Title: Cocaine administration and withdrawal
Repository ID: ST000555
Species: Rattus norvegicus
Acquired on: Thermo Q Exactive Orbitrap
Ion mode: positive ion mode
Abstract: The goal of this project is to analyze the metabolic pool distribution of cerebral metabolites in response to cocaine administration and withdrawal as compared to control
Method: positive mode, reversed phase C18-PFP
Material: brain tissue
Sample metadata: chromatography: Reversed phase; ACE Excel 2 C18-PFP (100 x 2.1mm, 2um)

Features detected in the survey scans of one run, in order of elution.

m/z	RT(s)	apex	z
805.8	219	3.5e4	-
403.6	219	3.3e4	-
855.7	219	3.3e4	-
460.4	220	6.1e4	-
384.3	220	4.8e4	-
730.6	220	4.6e4	-
935.6	220	3.7e4	-
834.5	220	3.4e4	1
903.3	220	3.3e4	-
704.3	220	3.1e4	1
121.2	220	3.9e4	-
901.4	221	9.5e4	-
540.3	221	4.5e4	-
909.5	221	5.3e4	-
168.1	222	1.1e5	-
721.6	222	6.7e4	-
430.2	222	5.1e4	-
403.0	222	3.1e4	-
431.0	222	7.5e4	1
476.0	222	5.4e4	-
408.1	222	5.0e4	-
415.5	222	4.5e4	-
318.3	222	3.7e4	-
866.3	222	3.6e4	1
402.4	222	3.5e4	-
290.1	222	3.3e4	-
311.0	222	3.1e4	-
364.2	222	3.1e4	-
172.1	222	1.4e5	-
183.0	222	1.3e5	-
359.2	222	1.0e5	-
416.0	222	9.6e4	1
400.2	222	8.1e4	-
395.1	222	8.0e4	-
407.1	222	7.0e4	-
409.1	222	6.4e4	-
363.2	222	6.2e4	-
787.1	222	6.1e4	1
476.5	222	5.8e4	-
399.2	222	5.3e4	-
320.8	222	4.6e4	-
394.2	222	4.5e4	-
322.0	222	4.1e4	-
411.0	222	3.7e4	-
473.9	222	3.6e4	-
490.0	222	3.6e4	-
555.6	222	3.5e4	-
410.1	222	3.4e4	-
373.2	222	3.3e4	-
282.1	222	3.1e4	-
482.2	222	3.1e4	1
414.9	223	1.2e5	-
828.4	223	6.0e4	1
406.3	223	5.9e4	-
312.0	223	5.7e4	-
312.9	223	4.9e4	-
805.5	223	3.3e4	-
242.1	223	3.2e4	-
345.3	223	5.4e4	-
562.4	223	5.2e4	-
362.2	223	4.9e4	-
346.2	223	4.7e4	-
148.1	223	4.6e4	-
377.0	224	1.2e5	-
361.2	224	8.6e4	-
360.2	224	8.1e4	-
376.1	224	7.8e4	-
276.2	224	5.2e4	-
954.6	224	4.1e4	-
375.1	225	4.3e4	-
874.1	225	1.1e5	-
438.2	225	5.9e4	-
584.5	225	5.5e4	1
880.7	225	3.5e4	-
831.9	225	3.2e4	-
874.7	226	8.9e4	-
103.2	226	7.0e4	-
871.8	226	5.3e4	1
504.4	226	4.9e4	-
749.5	226	3.4e4	-
439.0	226	3.2e4	-
446.1	226	1.3e5	-
437.0	226	1.2e5	-
428.3	226	5.7e4	-
313.1	226	5.1e4	-
882.7	226	3.9e4	-
900.9	226	3.1e4	-
852.3	226	5.2e4	-
275.3	226	4.4e4	-
904.0	226	4.0e4	-
881.7	226	3.7e4	-
896.6	227	7.2e4	1
331.2	227	3.3e4	-
751.9	227	3.3e4	-
899.4	227	5.9e4	-
883.6	227	5.6e4	1
907.3	227	3.6e4	-
852.8	227	3.3e4	-
893.1	227	3.2e4	-
890.3	227	3.2e4	-
